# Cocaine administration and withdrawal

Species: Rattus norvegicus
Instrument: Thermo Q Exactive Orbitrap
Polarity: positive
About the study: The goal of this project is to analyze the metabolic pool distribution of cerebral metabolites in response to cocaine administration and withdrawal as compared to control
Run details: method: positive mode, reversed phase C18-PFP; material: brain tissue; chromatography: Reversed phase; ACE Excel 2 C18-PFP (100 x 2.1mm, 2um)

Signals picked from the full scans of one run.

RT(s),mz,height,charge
31,146.2,1.5e6,-
33,136.9,1.4e6,-
33,133.0,6.3e5,1
33,139.0,3.9e5,1
33,150.9,5.1e6,1
33,218.8,2.1e6,-
33,164.8,7.1e5,-
33,219.9,6.0e5,-
33,119.1,4.7e5,-
33,166.9,4.2e5,-
33,138.1,3.4e5,-
33,246.8,1.8e5,-
33,234.8,1.8e5,1
34,122.9,1.0e7,1
34,105.1,2.1e6,1
34,220.9,5.7e5,1
34,166.0,3.0e5,-
34,89.2,1.8e5,-
34,400.6,1.7e5,-
34,103.3,4.4e5,-
34,178.9,3.5e5,-
34,232.8,3.0e5,-
35,147.1,1.8e6,1
37,274.9,2.5e5,-
37,207.0,2.5e5,-
37,258.9,2.3e5,-
37,342.8,2.1e5,-
37,107.1,5.8e5,-
37,190.9,5.3e5,1
37,168.9,4.8e5,-
37,326.8,2.1e5,-
38,213.1,4.1e5,-
38,194.1,2.6e5,-
38,197.2,2.0e5,-
38,189.2,1.9e5,-
38,175.2,9.3e6,1
38,156.2,1.4e6,1
38,222.1,9.9e5,1
38,206.2,4.2e5,-
38,164.1,3.4e5,-
38,358.2,1.9e5,-
38,329.8,1.8e5,-
39,104.2,1.4e6,1
39,170.2,7.7e5,1
39,106.2,5.7e5,-
39,133.2,4.2e5,-
39,123.8,1.9e5,-
39,184.1,1.1e7,1
39,90.1,5.8e6,1
39,367.1,4.9e5,-
39,142.2,4.3e5,1
39,126.2,2.6e5,-
39,398.9,2.5e5,-
39,147.1,4.5e6,-
39,216.1,9.1e5,1
40,258.2,7.4e6,1
40,120.2,8.4e5,-
40,132.2,4.4e5,-
40,277.1,2.1e5,-
40,148.1,5.7e6,1
40,162.2,5.5e6,1
40,198.1,1.1e6,1
40,334.9,3.5e5,-
40,327.7,2.3e5,1
41,121.2,7.2e5,1
41,349.9,2.3e5,1
41,248.1,2.3e5,1
41,169.2,3.0e5,-
41,241.0,2.2e5,1
42,166.1,4.3e6,1
42,278.9,8.3e5,1
42,286.0,7.5e5,1
42,205.2,2.4e5,-
42,285.2,2.4e5,-
42,301.9,2.0e5,1
42,304.2,2.7e5,1
42,99.1,2.1e5,-
43,222.0,1.6e6,1
43,153.0,1.1e6,1
43,146.2,1.0e6,-
43,191.0,5.8e5,1
43,127.1,4.9e5,1
43,782.7,4.8e5,1
43,440.8,4.8e5,1
43,118.2,3.6e5,-
43,310.1,2.0e5,1
43,93.1,1.8e7,1
43,185.0,3.3e6,1
43,110.2,1.5e6,-
43,111.0,1.4e6,1
43,124.9,1.0e6,-
43,684.8,9.5e5,1
43,360.0,4.5e5,1
43,175.2,2.9e5,-
43,701.8,2.8e5,-
43,328.1,2.4e5,-
43,325.0,2.1e5,1
43,196.0,1.9e5,-
44,104.2,2.6e6,1
44,203.2,2.9e6,1
44,116.1,3.0e7,1
44,230.9,2.2e6,1
44,207.8,7.7e5,1
44,457.9,3.1e5,1
44,207.1,1.8e5,-
45,336.9,6.3e5,1
45,176.0,2.8e5,-
45,239.2,2.1e5,-
46,190.2,2.1e5,-
47,198.1,2.9e5,1
47,124.3,2.5e5,-
47,272.0,1.3e6,1
48,508.8,9.3e5,1
48,758.7,3.8e5,1
49,175.1,2.6e6,1
49,522.0,1.0e6,1
49,486.7,4.4e5,1
49,504.7,4.4e5,1
50,168.1,2.4e5,-
51,295.1,3.8e5,1
51,255.0,2.9e6,1
52,150.1,1.7e6,1
53,666.9,1.2e6,1
53,683.9,1.1e6,1
53,666.1,2.1e5,-
54,278.1,7.9e5,1
55,160.2,4.6e5,1
55,434.0,2.2e5,1
56,174.1,3.5e5,-
56,210.0,2.4e5,1
57,666.8,8.6e5,1
57,784.0,1.1e6,1
58,118.1,2.1e7,1
58,234.9,6.7e5,1
58,177.9,2.4e5,1
59,244.0,7.5e5,1
59,486.9,2.2e5,1
59,146.2,1.5e6,1
61,130.1,6.4e5,1
62,113.1,3.7e5,-
62,189.1,4.6e5,1
62,845.9,1.2e6,1
62,828.2,3.8e5,-
63,828.8,1.5e6,1
64,170.1,7.4e6,1
64,252.3,2.1e5,1
64,204.2,2.0e5,-
65,998.0,5.5e5,1
65,166.9,1.8e5,-
65,130.2,3.7e5,-
65,176.1,2.6e5,-
65,672.1,2.5e5,1
66,169.1,1.4e6,-
66,336.9,5.8e5,1
66,124.1,1.7e6,-
67,153.1,2.2e7,1
67,102.2,2.7e5,-
67,198.1,2.7e6,1
67,150.1,2.6e6,1
68,280.1,3.2e6,1
68,991.9,1.9e5,1
68,137.1,2.1e6,1
68,230.2,2.1e5,1
69,114.2,5.8e5,1
70,93.1,1.2e6,1
70,990.9,4.5e5,-
73,166.1,4.1e5,1
73,282.2,2.8e5,1
73,747.5,2.4e5,-
73,657.9,2.4e5,-
73,738.9,3.6e5,-
73,756.2,2.2e5,1
73,658.6,1.8e5,-
74,316.2,5.7e5,1
74,739.4,5.6e5,-
74,819.9,4.6e5,1
74,828.6,3.9e5,1
74,747.7,3.2e5,-
74,346.2,2.4e5,1
75,837.3,2.8e5,1
75,901.6,2.4e5,1
75,901.2,5.6e5,-
75,909.6,2.9e5,-
76,130.1,6.8e5,1
76,202.2,4.8e5,1
76,982.0,2.2e5,1
76,153.1,7.7e5,1
76,259.1,5.4e5,1
76,124.1,4.5e5,-
76,107.1,2.8e5,1
76,332.0,2.5e5,1
76,139.0,2.4e5,1
76,312.1,1.8e5,1
76,391.0,2.6e5,1
76,221.2,2.0e5,-
77,353.7,4.4e5,1
77,162.0,3.3e5,-
77,330.7,2.5e5,-
77,225.1,1.3e7,1
77,241.2,6.3e5,1
77,223.2,5.7e5,-
77,368.8,3.1e5,1
77,448.7,2.9e5,1
77,387.2,2.8e5,1
78,222.1,3.5e5,-
78,268.1,1.8e5,-
79,233.2,6.6e5,1
79,374.1,2.7e5,1
79,429.8,8.3e5,1
79,488.7,7.0e5,1
79,186.1,5.9e6,1
79,673.5,2.2e5,1
80,182.1,4.2e6,1
80,425.7,4.8e5,1
80,245.1,1.8e6,1
81,118.2,8.4e5,-
81,326.1,2.6e5,1
81,361.1,1.8e5,1
82,387.0,1.9e5,-
82,174.2,1.8e5,-
82,119.1,7.8e5,1
82,196.1,6.6e5,1
82,136.1,3.1e5,-
83,238.1,1.3e6,1
83,245.2,2.9e5,-
83,145.1,6.5e5,-
83,96.8,2.7e5,-
83,386.0,3.6e5,-
84,164.1,2.2e5,1
85,135.1,1.8e5,-
86,312.7,3.5e5,-
86,468.3,2.6e5,1
87,132.1,3.0e7,1
87,262.8,1.2e6,1
87,538.0,5.3e5,1
87,252.1,3.8e5,1
87,86.2,3.2e5,1
87,275.9,2.1e5,1
87,261.9,1.8e5,-
87,191.9,2.0e5,1
89,284.0,2.0e6,1
89,551.2,3.4e5,-
89,536.8,3.0e6,1
89,269.0,2.8e6,1
89,551.8,1.2e6,1
89,536.2,2.7e5,-
89,279.0,1.8e5,-
89,402.8,2.0e6,1
89,399.0,2.0e5,-
90,135.1,2.0e7,1
90,399.7,1.6e6,1
90,402.0,2.6e5,-
90,132.1,3.2e7,1
90,265.8,8.2e5,1
90,265.2,3.1e5,-
91,262.8,1.1e6,1
91,86.3,2.6e5,-
91,262.1,2.3e5,-
91,191.9,1.8e5,-
93,159.1,6.4e5,1
94,310.2,6.4e5,1
94,126.2,3.1e5,-
95,294.1,6.2e6,1
96,180.1,5.9e5,1
96,371.1,3.4e5,1
96,288.2,2.3e5,1
97,285.0,3.7e5,1
98,183.1,4.2e5,1
99,145.2,4.1e5,-
100,198.1,4.7e5,1
100,285.0,2.1e5,1
103,209.1,6.1e6,1
104,243.3,2.3e5,-
104,298.0,1.8e5,-
104,574.4,2.3e5,-
104,249.1,2.2e5,-
106,523.4,1.7e5,-
109,413.9,3.2e5,1
110,239.0,2.4e5,1
110,360.1,3.9e5,-
111,174.1,2.2e7,1
111,347.0,4.9e5,1
111,346.3,2.4e5,-
111,247.1,3.9e5,1
111,338.9,2.1e5,1
112,330.3,3.0e5,-
112,166.1,2.8e7,1
112,330.9,9.8e5,1
112,441.8,4.0e5,-
112,277.0,3.0e5,1
112,120.2,2.1e5,1
113,198.1,5.9e6,1
113,362.6,2.8e5,-
115,328.1,2.0e6,1
115,360.1,3.5e5,1
116,428.7,2.8e5,1
117,520.0,1.0e6,1
117,269.1,1.6e6,1
117,196.1,4.7e5,1
118,133.1,2.5e5,1
118,150.0,1.8e5,-
120,249.2,6.3e5,-
120,593.9,2.9e5,1
120,220.1,5.0e6,1
120,438.6,3.5e5,1
120,461.0,1.8e5,1
121,384.2,3.0e5,-
122,358.0,1.8e6,1
122,375.0,9.5e5,1
122,374.4,2.5e5,-
123,714.9,5.5e5,1
123,316.3,2.2e5,1
124,189.2,3.0e5,1
124,418.1,1.9e5,-
125,418.9,1.8e5,-
126,238.2,2.2e5,1
126,389.1,2.2e5,1
127,403.1,2.5e5,1
127,469.3,2.4e5,1
127,357.9,2.9e5,1
128,162.1,2.9e5,-
129,316.1,2.0e5,1
130,367.1,1.2e6,1
131,210.1,1.4e7,1
131,209.3,1.8e6,-
131,196.2,1.0e6,1
131,419.1,5.3e5,1
131,404.9,3.9e5,1
131,418.3,2.8e5,-
132,413.9,7.5e5,1
132,399.9,4.1e5,1
133,205.1,3.8e7,1
133,408.8,3.4e6,1
133,188.2,5.5e5,1
133,301.3,3.3e5,1
133,816.7,2.2e5,-
133,817.4,2.0e5,1
133,281.2,1.9e5,-
133,288.2,3.0e5,1
135,457.5,2.2e5,1
136,315.2,6.2e5,-
136,472.0,4.9e5,1
137,316.3,2.0e5,1
138,301.3,9.8e5,1
138,459.6,8.5e5,-
138,481.9,5.4e5,-
138,612.5,5.3e5,-
138,367.9,3.7e5,-
141,130.2,1.7e6,1
144,267.1,1.7e5,1
146,526.9,3.2e5,1
146,395.6,3.0e5,1
146,114.2,4.2e5,1
146,206.1,3.1e5,-
147,300.1,3.5e5,-
147,224.2,3.0e5,1
147,261.2,2.9e5,-
148,596.4,4.4e5,1
148,354.1,4.1e5,1
148,359.4,2.0e5,-
149,360.2,1.9e5,-
149,571.4,2.1e5,1
150,480.9,3.0e5,1
151,197.1,6.0e5,-
151,198.1,2.3e5,-
151,227.2,2.0e5,1
152,416.1,9.9e5,1
152,442.5,5.4e5,-
152,402.5,2.5e5,1
152,726.4,1.8e5,1
153,169.2,7.5e6,-
153,170.2,1.9e6,1
153,552.8,1.5e6,-
153,536.3,6.6e5,1
153,187.0,4.4e5,1
153,336.8,4.2e5,-
153,545.3,3.1e5,1
153,359.1,3.0e5,-
153,335.7,2.2e5,-
153,360.1,2.0e5,-
153,337.9,2.0e5,1
153,186.1,1.8e6,-
153,168.2,1.2e6,-
153,352.8,8.3e5,1
153,597.0,5.1e5,-
153,375.0,2.4e5,-
153,737.0,2.2e5,1
153,573.8,2.1e5,-
153,185.1,7.3e6,-
153,597.9,1.2e6,1
153,643.2,4.5e5,-
153,736.4,4.0e5,-
153,352.0,2.7e5,-
153,689.6,2.3e5,-
153,391.0,1.9e5,1
153,592.6,1.7e5,-
154,368.9,2.2e6,1
154,190.1,1.2e6,1
154,201.9,9.0e5,1
154,261.2,7.8e5,1
